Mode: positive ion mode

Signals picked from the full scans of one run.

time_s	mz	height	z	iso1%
44	427.904	2.2e2	-	-
44	542.883	2.2e2	1	54
44	128.022	2.1e2	-	-
44	200.940	1.9e2	-	-
44	541.884	1.8e2	-	-
44	201.977	1.6e2	-	-
44	399.913	1.5e2	-	-
44	410.926	1.4e2	-	-
44	183.967	1.4e2	-	-
44	268.952	1.4e2	-	-
44	112.008	3.5e2	-	-
44	328.899	3.0e2	1	20
44	384.927	2.2e2	-	-
44	216.954	2.0e2	-	-
44	344.878	1.3e2	-	-
45	131.129	3.6e2	-	-
45	114.103	3.0e2	-	-
46	320.867	1.2e3	-	-
47	214.846	1.8e2	-	-
47	716.620	5.9e2	-	-
47	884.547	3.9e2	-	-
48	290.847	3.3e3	-	-
48	542.734	1.7e3	-	-
48	458.770	1.3e3	-	-
48	292.849	1.2e3	-	-
48	122.923	1.0e3	-	-
48	544.733	9.7e2	-	-
48	208.887	6.9e2	-	-
48	460.772	6.5e2	-	-
48	626.697	3.3e2	-	-
48	796.624	3.0e2	-	-
48	546.735	2.7e2	-	-
48	712.660	2.6e2	-	-
48	374.812	2.6e2	-	-
48	124.925	2.5e2	-	-
48	1048.504	2.2e2	-	-
48	294.850	1.5e2	-	-
48	532.707	7.9e2	-	-
48	616.676	2.3e2	-	-
48	700.638	2.2e2	-	-
48	601.776	1.5e2	-	-
49	208.975	7.8e2	-	-
49	181.963	7.2e2	-	-
49	251.032	5.4e2	-	-
49	112.897	5.2e2	-	-
49	114.895	2.9e2	-	-
49	222.988	1.9e3	-	-
49	224.989	3.8e2	-	-
49	210.974	2.3e2	-	-
49	213.077	2.2e2	-	-
50	185.033	1.6e3	-	-
50	323.941	6.8e2	-	-
50	175.119	5.3e2	-	-
50	139.917	3.0e2	-	-
51	104.101	6.4e2	-	-
52	148.061	3.7e2	-	-
52	219.027	3.3e2	-	-
53	455.117	5.6e2	1	16
54	353.086	1.6e2	-	-
55	517.009	1.4e2	-	-
55	263.017	4.2e2	-	-
55	117.074	2.0e2	-	-
55	427.100	1.4e2	-	-
56	382.085	6.2e2	-	-
56	458.190	5.8e2	-	-
56	383.083	4.7e2	1	20
56	325.114	4.4e2	1	19
56	196.049	2.7e2	-	-
56	148.064	2.1e2	-	-
56	586.213	2.0e2	-	-
56	482.105	2.0e2	1	22
56	343.126	1.9e2	-	-
56	360.150	1.8e2	-	-
56	448.169	1.6e2	-	-
56	885.255	1.5e2	-	-
56	1066.328	1.5e2	-	-
56	748.273	1.4e2	-	-
56	489.197	1.2e2	-	-
56	543.134	9.4e2	1	20
56	244.091	8.2e2	-	-
56	723.199	4.2e2	-	-
56	358.102	2.9e2	-	-
56	664.126	2.4e2	-	-
56	396.056	2.3e2	-	-
56	127.040	2.3e2	1	13
56	476.014	1.9e2	-	-
56	145.051	1.8e2	-	-
58	130.085	2.7e2	-	-
78	118.087	2.0e2	-	-
83	141.960	1.4e2	-	-
88	309.097	6.1e2	-	-
88	310.091	3.5e2	-	-
88	162.024	1.4e2	1	11
89	308.078	2.0e3	-	-
89	179.049	4.2e2	1	9
89	615.180	1.6e2	1	26
89	233.061	1.6e2	-	-
90	482.109	2.9e2	1	18
90	664.118	1.4e2	-	-
91	482.112	2.7e2	1	21
93	196.048	1.9e2	-	-
93	358.102	1.4e2	1	18
99	228.970	1.3e2	-	-
99	326.969	1.4e2	-	-
101	211.968	1.5e2	-	-
110	332.135	6.8e2	1	20
113	307.080	4.3e2	2	28
113	613.163	2.3e2	1	32
113	182.082	2.1e2	1	15
113	484.119	1.5e2	-	-
113	165.056	1.5e2	-	-
113	308.086	1.4e2	1	17
118	132.102	2.7e2	1	11
120	121.064	3.3e2	1	11
124	132.102	3.1e2	-	-
130	180.089	1.3e2	-	-
139	538.131	3.4e2	1	23
143	146.062	1.9e2	-	-
143	146.064	1.8e2	-	-
144	226.069	6.6e2	-	-
145	209.045	2.0e2	-	-
145	180.067	1.4e2	-	-
146	210.076	4.0e2	1	17
146	164.072	1.5e2	-	-
147	358.004	1.2e2	-	-
153	381.003	1.5e2	1	32
153	461.969	1.4e2	-	-
153	240.053	1.3e2	-	-
154	166.085	5.6e2	-	-
154	120.079	4.9e2	-	-
155	236.133	1.6e2	-	-
159	384.116	2.2e2	-	-
159	370.003	1.9e2	-	-
159	371.009	1.2e2	-	-
161	178.090	2.6e2	-	-
161	161.064	2.2e2	-	-
165	125.024	1.8e2	-	-
169	238.094	1.4e2	-	-
170	400.146	1.4e2	1	20
174	158.963	1.8e2	-	-
175	192.143	1.3e2	-	-
178	113.965	1.4e2	-	-
183	669.005	1.4e2	-	-
184	536.130	1.7e3	1	24
184	342.101	1.7e3	-	-
184	763.166	1.6e3	1	31
184	180.049	1.3e3	-	-
184	324.093	9.0e2	1	18
184	374.076	6.7e2	-	-
184	616.091	6.7e2	1	25
184	132.047	6.1e2	1	8
184	162.040	5.8e2	1	13
184	343.109	3.9e2	-	-
184	1037.155	2.6e2	-	-
184	344.108	2.4e2	-	-
184	843.123	2.2e2	1	32
184	181.056	1.7e2	-	-
184	1039.151	1.2e2	-	-
184	957.192	2.5e2	1	37
184	114.038	2.4e2	1	9
184	182.050	1.9e2	-	-
184	376.074	1.2e2	-	-
184	422.065	1.2e2	1	16
185	395.017	3.2e2	1	24
185	475.983	2.8e2	1	34
185	474.977	1.7e2	-	-
186	446.022	2.3e2	-	-
188	392.150	3.9e2	1	22
190	250.150	1.9e2	-	-
193	191.037	1.6e2	1	12
194	188.071	4.2e2	-	-
194	205.098	1.9e2	-	-
198	158.963	1.8e2	-	-
201	414.162	1.4e3	1	26
201	252.108	1.2e3	-	-
201	862.232	5.5e2	1	34
201	253.114	2.3e2	-	-
201	381.142	1.8e2	-	-
201	494.120	1.5e2	-	-
201	254.109	1.5e2	-	-
201	548.044	1.4e2	1	30
201	207.056	1.3e3	-	-
201	369.112	1.0e3	1	23
201	202.127	4.8e2	1	16
201	130.065	4.4e2	1	14
201	817.181	3.8e2	1	41
201	498.172	3.0e2	1	33
201	502.992	2.6e2	1	22
201	208.065	2.3e2	-	-
202	422.026	2.2e2	1	33
210	249.089	1.7e2	1	12
214	279.137	1.5e2	1	17
224	773.222	3.0e2	1	39
224	433.119	2.6e2	1	21
224	741.232	1.5e3	1	36
224	595.170	4.0e2	1	35
225	194.069	2.7e2	1	8
225	409.034	1.8e2	-	-
225	364.126	2.6e2	-	-
230	225.075	9.1e2	1	17
